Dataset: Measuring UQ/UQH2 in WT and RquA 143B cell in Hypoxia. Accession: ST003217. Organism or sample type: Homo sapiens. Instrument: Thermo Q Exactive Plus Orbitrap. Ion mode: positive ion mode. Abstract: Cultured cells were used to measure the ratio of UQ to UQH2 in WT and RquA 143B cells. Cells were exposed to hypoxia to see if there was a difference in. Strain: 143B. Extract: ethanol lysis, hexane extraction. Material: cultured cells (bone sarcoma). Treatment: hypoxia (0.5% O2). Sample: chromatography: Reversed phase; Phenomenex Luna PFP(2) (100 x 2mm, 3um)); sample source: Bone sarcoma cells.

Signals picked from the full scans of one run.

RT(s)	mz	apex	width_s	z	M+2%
269	870.691	4.0e5	6	1	27
269	892.688	2.1e5	5	-	-
269	760.585	1.1e7	6	1	25
269	788.615	9.9e6	6	1	-
269	758.570	5.8e6	6	1	-
269	784.573	4.5e6	4	1	-
269	720.589	4.4e6	6	-	-
269	744.590	3.8e6	6	-	-
269	774.614	3.4e6	6	1	-
269	796.617	3.3e6	6	-	-
269	814.628	2.5e6	6	-	-
269	706.535	1.4e6	6	1	-
269	802.662	9.5e5	5	1	-
269	800.625	8.5e5	6	-	-
269	816.644	7.4e5	6	-	-
269	703.575	7.1e5	5	-	-
269	722.601	4.8e5	6	-	-
269	799.650	4.3e5	6	-	-
269	837.626	3.6e5	2	-	-
269	996.731	2.8e5	5	-	-
269	889.695	2.6e5	5	-	-
269	842.665	2.6e5	5	-	-
269	890.683	2.0e5	5	-	-
269	746.601	1.0e7	6	1	24
269	786.596	7.5e6	6	1	-
269	732.555	4.0e6	6	1	-
269	812.695	3.0e6	3	1	-
269	835.675	2.1e6	3	-	-
269	770.604	2.1e6	6	-	-
269	650.645	1.1e6	3	1	11
269	719.578	8.8e5	6	-	-
269	754.562	7.1e5	4	-	-
269	864.658	3.9e5	6	1	-
269	851.668	3.6e5	5	-	-
269	840.650	2.7e5	5	-	-
269	825.662	2.7e5	3	-	-
269	753.583	8.4e5	3	-	-
269	834.691	4.6e6	1	-	-
269	641.513	4.9e5	2	1	-
269	717.426	2.6e5	2	-	-
269	828.684	2.2e5	6	-	-
269	750.634	1.9e5	6	-	-
269	745.594	1.8e6	6	-	-
269	749.620	8.6e5	6	-	-
269	850.660	6.3e5	6	-	-
269	658.539	3.1e5	2	-	-
269	679.477	1.8e5	1	-	-
269	718.575	2.0e6	6	-	-
269	721.594	1.9e6	6	-	-
269	797.623	1.7e6	6	-	-
269	663.495	7.3e5	2	1	-
269	690.541	5.7e5	6	-	-
269	779.590	5.2e5	3	-	-
269	689.513	4.2e5	2	-	-
269	667.531	2.6e5	2	1	-
269	684.554	2.4e5	2	1	-
269	708.539	1.9e5	6	-	-
269	974.746	4.2e5	4	-	-
269	623.518	2.8e5	2	-	-
270	716.559	1.1e6	6	-	-
270	824.677	7.0e5	1	1	34
270	852.686	3.9e5	5	1	-
270	755.558	3.6e5	4	-	-
270	704.576	3.5e5	6	-	-
270	975.753	2.4e5	4	1	-
270	830.718	2.2e5	2	-	-
270	792.585	1.7e6	4	1	-
270	836.619	7.9e5	3	-	-
270	624.628	4.4e5	2	1	-
270	778.562	2.8e5	5	-	-
270	752.558	2.2e5	5	-	-
270	846.680	1.0e6	2	1	-
270	844.670	3.3e5	2	-	-
270	756.552	3.1e5	6	1	-
270	615.622	2.3e5	3	-	-
270	626.631	2.0e5	3	-	-
270	738.530	1.9e5	5	-	-
271	837.609	4.4e5	3	-	-
271	607.390	3.9e5	2	-	-
271	629.375	2.1e5	2	1	-
271	830.549	1.8e5	3	-	-
271	794.593	1.2e6	7	-	-
271	680.482	2.1e5	2	1	-
271	714.533	1.9e5	4	-	-
271	768.587	3.0e6	7	1	-
271	766.560	1.0e6	3	-	-
271	818.601	9.8e5	6	1	-
271	742.574	8.3e5	6	1	-
271	691.539	3.1e5	6	-	-
271	652.453	1.9e5	1	-	-
271	820.627	1.8e6	6	1	-
271	798.638	1.1e6	6	-	-
271	780.553	8.0e5	6	-	-
271	686.600	3.1e5	2	-	-
271	688.628	2.8e5	2	1	-
271	825.666	2.7e5	1	-	-
271	856.575	2.5e5	4	-	-
271	715.542	1.9e5	2	-	-
271	836.604	8.7e5	2	-	-
271	813.623	6.6e5	2	-	-
